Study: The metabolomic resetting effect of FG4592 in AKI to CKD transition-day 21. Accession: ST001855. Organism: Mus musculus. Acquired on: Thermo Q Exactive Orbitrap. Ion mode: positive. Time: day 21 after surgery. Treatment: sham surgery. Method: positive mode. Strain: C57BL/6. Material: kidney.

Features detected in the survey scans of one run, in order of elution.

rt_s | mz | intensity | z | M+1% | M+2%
106 | 104.1 | 3.3e6 | - | - | -
106 | 173.1 | 3.0e6 | 1 | 6 | -
106 | 119.0 | 2.2e6 | - | - | -
106 | 176.1 | 1.8e6 | - | - | -
106 | 155.1 | 1.6e6 | - | - | -
106 | 120.1 | 1.5e6 | - | - | -
106 | 156.0 | 6.9e5 | - | - | -
106 | 301.2 | 6.8e5 | - | - | -
106 | 151.1 | 6.1e5 | - | - | -
106 | 158.1 | 5.4e5 | - | - | -
106 | 164.0 | 5.3e5 | - | - | -
106 | 217.1 | 4.2e5 | - | - | -
106 | 152.1 | 4.1e5 | - | - | -
106 | 220.1 | 3.0e5 | - | - | -
106 | 190.1 | 2.9e5 | - | - | -
106 | 224.1 | 1.9e5 | - | - | -
108 | 141.1 | 3.1e6 | - | - | -
108 | 174.1 | 2.1e6 | - | - | -
108 | 146.0 | 1.3e6 | - | - | -
108 | 248.1 | 1.2e6 | - | - | -
108 | 164.0 | 1.0e6 | 1 | 13 | -
108 | 320.1 | 9.1e5 | - | - | -
108 | 278.1 | 7.8e5 | - | - | -
108 | 160.1 | 7.6e5 | - | - | -
108 | 354.1 | 6.7e5 | - | - | -
108 | 147.1 | 6.7e5 | - | - | -
108 | 95.1 | 6.1e5 | - | - | -
108 | 137.1 | 4.9e5 | - | - | -
108 | 88.0 | 4.8e5 | - | - | -
108 | 107.1 | 4.7e5 | - | - | -
108 | 223.0 | 4.6e5 | - | - | -
108 | 228.1 | 4.5e5 | - | - | -
108 | 212.1 | 3.0e5 | - | - | -
108 | 211.1 | 2.4e5 | - | - | -
108 | 188.1 | 1.9e5 | - | - | -
109 | 173.1 | 3.2e6 | 1 | 6 | -
109 | 141.1 | 2.8e6 | - | - | -
109 | 249.1 | 2.5e6 | - | - | -
109 | 170.1 | 2.2e6 | 1 | 7 | 12
109 | 137.0 | 2.1e6 | - | - | -
109 | 218.1 | 1.9e6 | - | - | -
109 | 289.1 | 1.8e6 | - | - | -
109 | 366.1 | 1.5e6 | - | - | -
109 | 263.1 | 1.4e6 | - | - | -
109 | 262.1 | 1.3e6 | - | - | -
109 | 319.2 | 1.1e6 | - | - | -
109 | 151.1 | 7.2e5 | - | - | -
109 | 148.0 | 6.4e5 | - | - | -
109 | 291.0 | 4.1e5 | - | - | -
109 | 99.1 | 4.0e5 | - | - | -
109 | 272.0 | 3.4e5 | - | - | -
109 | 153.1 | 3.2e5 | - | - | -
109 | 241.0 | 3.1e5 | - | - | -
109 | 196.0 | 2.6e5 | - | - | -
109 | 99.5 | 2.4e5 | - | - | -
109 | 318.1 | 2.1e5 | - | - | -
109 | 200.1 | 2.1e5 | - | - | -
109 | 169.1 | 1.9e5 | - | - | -
111 | 128.1 | 2.7e6 | - | - | -
111 | 130.1 | 1.2e6 | 1 | 11 | -
111 | 224.1 | 8.6e5 | - | - | -
111 | 194.1 | 6.5e5 | - | - | -
111 | 174.1 | 5.8e5 | - | - | -
111 | 234.0 | 3.2e5 | - | - | -
111 | 148.1 | 2.1e5 | - | - | -
112 | 127.0 | 2.7e6 | - | - | -
112 | 171.1 | 1.8e6 | - | - | -
112 | 324.2 | 1.6e6 | - | - | -
112 | 160.0 | 1.1e6 | - | - | -
112 | 211.9 | 3.3e5 | - | - | -
112 | 131.1 | 3.2e5 | - | - | -
114 | 137.0 | 2.1e6 | - | - | -
114 | 144.1 | 1.4e6 | - | - | -
114 | 123.1 | 1.3e6 | - | - | -
114 | 148.1 | 1.3e6 | 1 | 13 | -
114 | 325.0 | 7.6e5 | - | - | -
114 | 391.3 | 6.8e5 | 1 | 28 | -
114 | 129.1 | 5.9e5 | - | - | -
114 | 140.1 | 5.5e5 | - | - | -
114 | 143.1 | 4.6e5 | - | - | -
114 | 237.2 | 4.4e5 | - | - | -
114 | 167.0 | 3.2e5 | - | - | -
114 | 372.5 | 3.1e5 | - | - | -
114 | 167.1 | 2.1e5 | - | - | -
115 | 127.0 | 2.9e6 | - | - | -
115 | 137.1 | 1.7e6 | - | - | -
115 | 174.1 | 1.5e6 | - | - | -
115 | 254.1 | 1.4e6 | - | - | -
115 | 174.1 | 8.6e5 | - | - | -
115 | 107.0 | 7.9e5 | 1 | 11 | 17
115 | 160.0 | 7.2e5 | - | - | -
115 | 111.1 | 6.8e5 | - | - | -
115 | 96.0 | 2.1e5 | - | - | -
117 | 245.1 | 1.7e6 | 1 | 21 | -
117 | 143.0 | 1.2e6 | - | - | -
117 | 230.1 | 5.1e5 | - | - | -
117 | 160.1 | 4.8e5 | - | - | -
117 | 201.0 | 3.7e5 | - | - | -
117 | 111.1 | 3.5e5 | - | - | -
117 | 201.1 | 3.5e5 | - | - | -
